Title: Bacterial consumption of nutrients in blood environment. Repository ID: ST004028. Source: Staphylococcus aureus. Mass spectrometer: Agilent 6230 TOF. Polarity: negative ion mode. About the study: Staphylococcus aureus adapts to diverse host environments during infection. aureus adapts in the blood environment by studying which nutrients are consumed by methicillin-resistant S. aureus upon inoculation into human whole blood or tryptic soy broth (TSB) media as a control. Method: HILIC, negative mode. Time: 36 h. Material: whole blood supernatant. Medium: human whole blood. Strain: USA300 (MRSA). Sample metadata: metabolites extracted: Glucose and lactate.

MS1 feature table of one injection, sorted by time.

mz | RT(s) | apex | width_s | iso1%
184.941 | 695 | 9.9e3 | 25 | -
433.021 | 695 | 9.6e3 | 7 | -
314.926 | 695 | 8.8e3 | 6 | -
291.024 | 695 | 8.1e3 | 9 | -
241.087 | 695 | 8.1e3 | 11 | -
287.070 | 695 | 7.2e3 | 8 | -
156.962 | 696 | 3.0e4 | 27 | -
176.945 | 696 | 2.3e4 | 18 | -
203.966 | 696 | 2.0e4 | 19 | -
141.984 | 696 | 1.4e4 | 7 | -
90.141 | 696 | 1.3e4 | 11 | -
288.947 | 696 | 1.1e4 | 23 | -
277.001 | 696 | 9.5e3 | 23 | -
224.996 | 696 | 9.2e3 | 10 | -
224.948 | 696 | 9.1e3 | 36 | -
333.936 | 696 | 8.7e3 | 25 | -
192.975 | 697 | 1.5e4 | 24 | -
111.883 | 697 | 1.3e4 | 18 | -
89.024 | 697 | 1.2e4 | 42 | -
157.007 | 697 | 1.1e4 | 53 | -
219.960 | 697 | 1.0e4 | 8 | -
326.186 | 697 | 7.7e3 | 77 | -
311.167 | 698 | 3.7e4 | 165 | -
274.176 | 698 | 2.0e4 | 10 | -
226.046 | 698 | 1.3e4 | 27 | -
217.018 | 698 | 1.2e4 | 8 | -
222.954 | 698 | 1.1e4 | 19 | -
270.053 | 698 | 8.2e3 | 14 | -
136.862 | 699 | 2.9e4 | 23 | -
182.029 | 699 | 2.6e4 | 14 | -
155.005 | 699 | 2.1e4 | 28 | -
178.841 | 699 | 1.6e4 | 100 | -
495.012 | 699 | 1.3e4 | 71 | -
394.894 | 699 | 1.0e4 | 68 | -
176.842 | 699 | 1.0e4 | 101 | -
462.877 | 699 | 6.7e3 | 46 | -
159.976 | 700 | 3.9e4 | 12 | -
213.937 | 700 | 2.8e4 | 13 | -
134.948 | 700 | 1.8e4 | 29 | -
148.951 | 700 | 1.7e4 | 17 | -
189.932 | 700 | 7.4e3 | 5 | -
150.946 | 700 | 7.2e3 | 34 | -
153.973 | 701 | 2.4e4 | 24 | -
103.976 | 701 | 2.3e4 | 34 | -
160.975 | 701 | 2.1e4 | 20 | -
340.942 | 701 | 6.7e3 | 5 | -
172.940 | 702 | 2.4e4 | 21 | -
424.907 | 702 | 1.1e4 | 5 | -
1038.005 | 702 | 9.1e3 | 14 | -
119.946 | 703 | 3.1e4 | 25 | -
291.166 | 703 | 3.0e4 | 11 | 19
180.897 | 703 | 2.7e4 | 18 | -
647.268 | 703 | 9.8e3 | 11 | 46
339.202 | 703 | 9.7e3 | 32 | -
508.865 | 703 | 8.8e3 | 67 | -
1021.646 | 704 | 1.3e4 | 12 | -
240.945 | 704 | 1.0e4 | 5 | -
166.926 | 704 | 7.4e3 | 9 | -
402.914 | 704 | 7.2e3 | 14 | -
258.921 | 705 | 1.9e4 | 18 | -
554.858 | 705 | 8.3e3 | 30 | -
638.825 | 705 | 8.1e3 | 21 | -
320.890 | 706 | 1.4e4 | 16 | -
182.894 | 706 | 1.2e4 | 18 | -
174.862 | 706 | 9.2e3 | 8 | -
524.846 | 706 | 7.6e3 | 72 | -
136.904 | 707 | 8.9e3 | 17 | -
560.821 | 707 | 7.1e3 | 26 | -
460.876 | 707 | 7.0e3 | 19 | -
424.900 | 708 | 9.9e3 | 6 | -
372.901 | 709 | 3.9e4 | 76 | 13
326.913 | 709 | 1.1e4 | 17 | -
128.877 | 709 | 1.1e4 | 20 | -
191.943 | 709 | 8.0e3 | 43 | -
548.848 | 709 | 7.6e3 | 15 | -
718.302 | 710 | 9.8e3 | 10 | 48
278.910 | 710 | 8.2e3 | 12 | -
450.848 | 711 | 8.4e3 | 46 | -
570.842 | 712 | 1.4e4 | 73 | -
460.881 | 712 | 7.9e3 | 19 | -
164.835 | 713 | 2.3e4 | 20 | -
440.886 | 713 | 1.9e4 | 80 | -
126.880 | 713 | 1.6e4 | 19 | -
388.879 | 713 | 1.5e4 | 56 | -
174.856 | 713 | 1.2e4 | 9 | -
586.820 | 713 | 1.0e4 | 72 | -
648.795 | 713 | 7.2e3 | 69 | -
175.962 | 714 | 1.4e4 | 21 | -
456.862 | 714 | 1.0e4 | 26 | -
187.861 | 714 | 6.8e3 | 18 | -
700.795 | 714 | 6.6e3 | 61 | -
518.835 | 715 | 1.1e4 | 72 | 34
294.885 | 716 | 9.6e3 | 21 | -
424.893 | 716 | 7.9e3 | 6 | -
654.802 | 716 | 7.6e3 | 59 | -
612.825 | 716 | 7.1e3 | 19 | -
576.820 | 716 | 7.1e3 | 27 | -
622.805 | 716 | 7.0e3 | 30 | -
294.915 | 717 | 8.7e3 | 7 | -
330.923 | 717 | 6.6e3 | 23 | -
495.303 | 718 | 1.8e4 | 24 | 38
121.944 | 718 | 1.2e4 | 24 | -
145.975 | 718 | 9.0e3 | 22 | -
408.880 | 718 | 9.0e3 | 23 | -
628.804 | 718 | 7.3e3 | 66 | -
346.903 | 718 | 7.3e3 | 26 | -
522.322 | 718 | 6.6e3 | 40 | -
544.842 | 719 | 1.1e4 | 72 | -
270.953 | 719 | 8.6e3 | 13 | -
492.840 | 719 | 8.5e3 | 9 | -
220.960 | 719 | 7.2e3 | 14 | -
690.780 | 719 | 6.5e3 | 42 | -
206.956 | 720 | 2.8e4 | 7 | -
318.916 | 720 | 2.2e4 | 14 | -
324.926 | 720 | 1.2e4 | 25 | -
344.918 | 720 | 1.0e4 | 67 | -
302.920 | 720 | 8.1e3 | 6 | -
656.876 | 720 | 7.9e3 | 12 | -
258.930 | 721 | 2.0e4 | 19 | -
268.936 | 721 | 1.6e4 | 52 | -
250.948 | 721 | 1.2e4 | 16 | -
314.925 | 721 | 1.0e4 | 11 | -
336.909 | 721 | 7.5e3 | 9 | -
188.892 | 723 | 3.1e4 | 13 | -
190.889 | 723 | 2.7e4 | 15 | -
248.850 | 723 | 2.4e4 | 17 | -
246.851 | 723 | 2.1e4 | 20 | -
140.866 | 723 | 2.0e4 | 20 | -
192.887 | 723 | 1.8e4 | 15 | -
250.847 | 723 | 1.8e4 | 19 | -
198.923 | 723 | 1.6e4 | 14 | -
186.855 | 723 | 9.9e3 | 18 | -
328.886 | 723 | 8.9e3 | 10 | -
388.764 | 723 | 8.8e3 | 5 | -
252.844 | 723 | 8.0e3 | 17 | -
330.914 | 723 | 8.0e3 | 11 | -
200.918 | 723 | 7.8e3 | 12 | -
328.753 | 723 | 7.8e3 | 7 | -
324.758 | 723 | 7.3e3 | 10 | -
202.917 | 723 | 7.2e3 | 6 | -
197.852 | 724 | 1.1e4 | 17 | -
146.900 | 724 | 9.1e3 | 12 | -
326.756 | 724 | 8.5e3 | 9 | -
272.956 | 726 | 1.3e4 | 6 | -
402.909 | 726 | 1.1e4 | 22 | -
171.834 | 727 | 2.6e4 | 30 | -
616.830 | 727 | 9.1e3 | 67 | 36
305.918 | 728 | 8.8e3 | 56 | -
199.850 | 728 | 6.7e3 | 15 | -
262.933 | 729 | 7.5e3 | 9 | -
173.830 | 730 | 2.5e4 | 30 | -
548.847 | 730 | 1.3e4 | 34 | -
674.799 | 730 | 8.6e3 | 56 | -
144.914 | 730 | 7.6e3 | 12 | -
652.801 | 730 | 7.1e3 | 39 | -
111.875 | 731 | 7.8e3 | 5 | -
294.884 | 732 | 9.8e3 | 13 | -
1022.627 | 733 | 9.0e3 | 10 | -
522.847 | 733 | 8.5e3 | 69 | -
234.944 | 733 | 7.5e3 | 23 | -
694.784 | 733 | 6.6e3 | 29 | -
612.819 | 733 | 6.5e3 | 16 | -
418.891 | 734 | 2.6e4 | 39 | 27
502.857 | 734 | 2.3e4 | 70 | -
538.831 | 734 | 1.1e4 | 72 | -
175.827 | 734 | 9.6e3 | 31 | -
460.875 | 734 | 7.6e3 | 30 | -
564.829 | 735 | 1.3e4 | 54 | -
408.875 | 735 | 9.7e3 | 30 | -
294.935 | 735 | 8.4e3 | 12 | -
286.930 | 735 | 7.1e3 | 10 | -
178.966 | 736 | 1.9e4 | 6 | -
272.952 | 736 | 1.1e4 | 26 | -
90.145 | 736 | 9.6e3 | 9 | -
278.918 | 736 | 6.5e3 | 7 | -
632.814 | 737 | 1.3e4 | 61 | -
668.784 | 737 | 7.5e3 | 47 | -
233.952 | 737 | 6.8e3 | 9 | -
434.871 | 738 | 3.7e4 | 52 | 14
258.937 | 738 | 1.9e4 | 12 | 23
267.939 | 738 | 1.1e4 | 61 | -
320.896 | 738 | 7.2e3 | 12 | -
400.904 | 738 | 6.8e3 | 19 | -
678.801 | 738 | 6.4e3 | 30 | -
476.857 | 740 | 1.1e4 | 98 | -
656.875 | 740 | 7.9e3 | 17 | -
249.957 | 743 | 1.9e4 | 26 | -
590.832 | 743 | 8.3e3 | 68 | -
220.961 | 744 | 7.8e3 | 21 | -
136.984 | 744 | 7.6e3 | 7 | -
278.912 | 744 | 6.8e3 | 14 | -
606.815 | 746 | 1.2e4 | 72 | -
492.849 | 747 | 6.6e3 | 11 | -
220.963 | 748 | 7.9e3 | 4 | -
656.880 | 748 | 6.9e3 | 9 | -
175.959 | 749 | 1.5e4 | 50 | -
258.932 | 749 | 1.4e4 | 4 | -
356.920 | 751 | 1.9e4 | 85 | -
486.876 | 751 | 1.4e4 | 74 | -
402.905 | 751 | 1.2e4 | 8 | -
126.880 | 752 | 7.4e3 | 44 | -
294.941 | 753 | 8.9e3 | 7 | -
178.971 | 754 | 2.7e4 | 29 | -
206.963 | 755 | 3.4e4 | 44 | -
136.987 | 755 | 9.6e3 | 29 | -
554.850 | 755 | 7.3e3 | 52 | -
656.864 | 755 | 7.0e3 | 18 | -
378.138 | 757 | 2.6e4 | 5 | 19
202.962 | 757 | 1.0e4 | 19 | -
110.984 | 757 | 1.0e4 | 35 | -
300.122 | 757 | 7.7e3 | 5 | -
612.827 | 757 | 7.3e3 | 28 | -
528.856 | 757 | 7.0e3 | 9 | -
182.977 | 757 | 7.0e3 | 29 | -
638.818 | 757 | 6.5e3 | 34 | -
128.971 | 758 | 3.8e4 | 33 | -
388.886 | 758 | 1.0e4 | 115 | -
189.959 | 758 | 8.3e3 | 27 | -
456.864 | 758 | 7.1e3 | 61 | -
190.946 | 759 | 1.3e4 | 22 | -
414.888 | 759 | 9.4e3 | 62 | -
400.902 | 759 | 9.2e3 | 17 | -
196.955 | 759 | 7.8e3 | 21 | -
516.838 | 759 | 6.6e3 | 53 | -
249.953 | 760 | 3.3e4 | 34 | -
326.920 | 760 | 1.6e4 | 47 | -
162.962 | 760 | 8.6e3 | 45 | -
292.937 | 761 | 3.2e4 | 65 | -
258.931 | 761 | 1.4e4 | 12 | -
424.894 | 761 | 7.8e3 | 19 | -
398.893 | 761 | 6.7e3 | 11 | -
248.854 | 762 | 1.5e4 | 34 | -
250.846 | 762 | 1.2e4 | 7 | -
188.894 | 762 | 8.9e3 | 6 | -
246.942 | 762 | 8.8e3 | 21 | -
186.964 | 763 | 9.8e3 | 30 | -
306.935 | 764 | 2.5e4 | 47 | -
246.947 | 764 | 8.2e3 | 13 | -
354.970 | 764 | 6.9e3 | 34 | -
216.956 | 765 | 2.5e4 | 35 | -
291.942 | 765 | 9.5e3 | 40 | -
205.956 | 765 | 7.9e3 | 28 | -
512.848 | 765 | 6.5e3 | 23 | -
382.897 | 766 | 6.9e3 | 56 | -
338.975 | 767 | 1.2e4 | 28 | -
412.892 | 767 | 1.1e4 | 60 | -
386.897 | 767 | 1.1e4 | 50 | -
396.903 | 767 | 6.7e3 | 15 | -
346.907 | 768 | 8.5e3 | 50 | -
548.837 | 768 | 8.1e3 | 16 | -
564.823 | 768 | 7.9e3 | 7 | -
402.896 | 769 | 9.5e3 | 26 | -
424.886 | 769 | 6.9e3 | 7 | -
400.898 | 770 | 8.0e3 | 13 | -
262.943 | 771 | 8.8e3 | 23 | -
340.925 | 772 | 1.9e4 | 41 | -
408.886 | 772 | 9.2e3 | 18 | -
416.881 | 772 | 8.6e3 | 23 | -
317.925 | 772 | 7.3e3 | 24 | -
536.838 | 772 | 6.6e3 | 21 | -
176.956 | 773 | 1.1e4 | 71 | -
390.904 | 773 | 7.3e3 | 11 | -
490.844 | 773 | 6.6e3 | 16 | -
175.827 | 773 | 6.4e3 | 19 | -
164.926 | 774 | 2.9e4 | 78 | -
276.945 | 774 | 2.0e4 | 38 | -
275.947 | 774 | 1.6e4 | 31 | -
281.938 | 774 | 9.1e3 | 28 | -
324.929 | 775 | 3.4e4 | 30 | 18
164.835 | 775 | 2.7e4 | 16 | -
223.948 | 775 | 1.1e4 | 27 | -
348.224 | 775 | 1.0e4 | 9 | -
321.205 | 776 | 3.9e4 | 8 | 21
399.221 | 776 | 1.2e4 | 10 | -
414.883 | 776 | 1.1e4 | 195 | -
158.846 | 776 | 7.8e3 | 17 | -
238.857 | 776 | 7.0e3 | 21 | -
398.890 | 776 | 6.6e3 | 15 | -
342.927 | 777 | 1.9e4 | 57 | -
299.931 | 777 | 1.4e4 | 46 | -
111.880 | 777 | 1.1e4 | 9 | -
358.921 | 778 | 1.4e4 | 38 | -
315.926 | 778 | 7.1e3 | 108 | -
392.901 | 779 | 1.2e4 | 40 | -
372.957 | 779 | 1.0e4 | 23 | -
309.932 | 779 | 7.8e3 | 34 | -
500.849 | 779 | 6.5e3 | 76 | -
224.944 | 780 | 2.1e4 | 37 | -
283.936 | 781 | 1.7e4 | 55 | -
360.913 | 781 | 1.1e4 | 89 | -
322.914 | 781 | 6.5e3 | 8 | -
284.933 | 782 | 3.5e4 | 48 | -
194.956 | 782 | 2.2e4 | 6 | -
344.922 | 782 | 8.0e3 | 17 | -
252.946 | 782 | 7.0e3 | 17 | -
302.919 | 783 | 1.7e4 | 77 | -
362.911 | 783 | 9.1e3 | 7 | -
1021.663 | 784 | 1.3e4 | 22 | -
205.958 | 784 | 7.3e3 | 19 | -
211.968 | 785 | 1.5e4 | 162 | -
358.917 | 785 | 1.3e4 | 80 | -
137.005 | 785 | 8.2e3 | 25 | -
90.149 | 786 | 1.4e4 | 10 | -
236.965 | 787 | 7.8e3 | 15 | -
1022.597 | 788 | 8.9e3 | 11 | -
362.920 | 788 | 7.5e3 | 7 | -
364.926 | 789 | 1.1e4 | 8 | -
296.951 | 789 | 8.2e3 | 8 | -
400.905 | 791 | 9.4e3 | 28 | -
216.950 | 791 | 8.4e3 | 13 | -
482.862 | 792 | 7.3e3 | 116 | -
236.959 | 793 | 7.4e3 | 10 | -
281.006 | 794 | 1.3e4 | 157 | -
338.903 | 795 | 7.2e3 | 41 | -
285.927 | 796 | 8.1e3 | 31 | -
322.914 | 796 | 7.3e3 | 13 | -
301.924 | 796 | 6.9e3 | 46 | -
362.911 | 797 | 7.4e3 | 19 | -
252.941 | 797 | 7.2e3 | 74 | -
464.848 | 797 | 6.4e3 | 37 | -
91.625 | 798 | 7.1e3 | 8 | -
959.993 | 799 | 6.5e3 | 286 | -
148.950 | 800 | 8.2e3 | 13 | -
322.918 | 800 | 7.6e3 | 16 | -
205.961 | 801 | 8.1e3 | 132 | -
178.842 | 802 | 6.5e3 | 68 | -
434.873 | 802 | 6.4e3 | 23 | -
232.938 | 803 | 1.3e4 | 10 | -
356.916 | 803 | 1.1e4 | 60 | -
190.936 | 803 | 9.1e3 | 32 | -
157.007 | 804 | 1.2e4 | 170 | -
143.982 | 804 | 6.8e3 | 44 | -
168.981 | 804 | 6.6e3 | 34 | -
111.884 | 806 | 1.3e4 | 34 | -
306.931 | 806 | 1.1e4 | 78 | -
216.945 | 806 | 7.7e3 | 14 | -
370.896 | 807 | 7.1e3 | 9 | -
400.900 | 808 | 8.0e3 | 13 | -
346.908 | 808 | 6.5e3 | 6 | -
358.984 | 809 | 9.0e3 | 35 | -
175.969 | 809 | 8.1e3 | 25 | -
137.006 | 809 | 7.8e3 | 55 | -
198.963 | 809 | 7.4e3 | 15 | -
198.966 | 810 | 8.1e3 | 23 | -
398.899 | 810 | 7.3e3 | 48 | -
474.860 | 810 | 7.0e3 | 39 | -
321.205 | 810 | 6.5e3 | 15 | -
135.970 | 811 | 7.6e3 | 150 | -
426.896 | 811 | 7.3e3 | 7 | -
296.955 | 811 | 7.2e3 | 10 | -
344.988 | 813 | 8.3e3 | 36 | -
276.940 | 813 | 7.1e3 | 27 | -
368.903 | 813 | 6.5e3 | 17 | -
285.925 | 813 | 6.4e3 | 12 | -
394.900 | 814 | 1.3e4 | 56 | -
206.965 | 814 | 8.4e3 | 49 | -
362.907 | 814 | 7.2e3 | 7 | -
1021.662 | 815 | 1.3e4 | 8 | -
1038.003 | 815 | 9.1e3 | 28 | -
400.902 | 815 | 7.6e3 | 27 | -
372.955 | 816 | 7.0e3 | 17 | -
232.930 | 817 | 1.4e4 | 15 | -
217.019 | 817 | 8.2e3 | 47 | -
318.927 | 818 | 8.9e3 | 19 | -
236.956 | 819 | 8.2e3 | 25 | -
221.956 | 819 | 6.6e3 | 22 | -
116.958 | 820 | 6.5e3 | 19 | -
209.970 | 821 | 2.1e4 | 112 | -
216.941 | 822 | 8.3e3 | 20 | -
1022.567 | 823 | 9.6e3 | 23 | -
456.859 | 823 | 6.7e3 | 13 | -
196.945 | 824 | 1.4e4 | 168 | -
318.931 | 824 | 9.8e3 | 101 | -
266.956 | 825 | 9.3e3 | 13 | -
296.948 | 825 | 8.6e3 | 24 | -
281.942 | 825 | 7.6e3 | 13 | -
90.153 | 831 | 1.4e4 | 12 | -
190.932 | 831 | 9.7e3 | 53 | -
324.926 | 831 | 8.9e3 | 13 | -
262.925 | 831 | 7.5e3 | 47 | -
322.915 | 831 | 7.3e3 | 15 | -
342.921 | 831 | 7.1e3 | 12 | -
338.902 | 833 | 6.7e3 | 24 | -
326.914 | 835 | 8.2e3 | 95 | -
175.969 | 835 | 7.7e3 | 10 | -
360.982 | 835 | 6.6e3 | 101 | -
524.839 | 835 | 6.5e3 | 8 | -
128.967 | 838 | 1.6e4 | 48 | -
317.939 | 838 | 7.4e3 | 105 | -
1038.008 | 840 | 8.4e3 | 24 | -
90.145 | 841 | 1.4e4 | 13 | -
250.957 | 841 | 1.2e4 | 109 | -
324.922 | 844 | 8.3e3 | 9 | -
216.942 | 845 | 8.6e3 | 10 | -
281.939 | 845 | 8.3e3 | 91 | -
177.945 | 845 | 7.1e3 | 40 | -
346.913 | 845 | 6.7e3 | 7 | -
111.886 | 847 | 1.3e4 | 8 | -
258.927 | 850 | 7.6e3 | 7 | -
368.900 | 850 | 7.5e3 | 25 | -
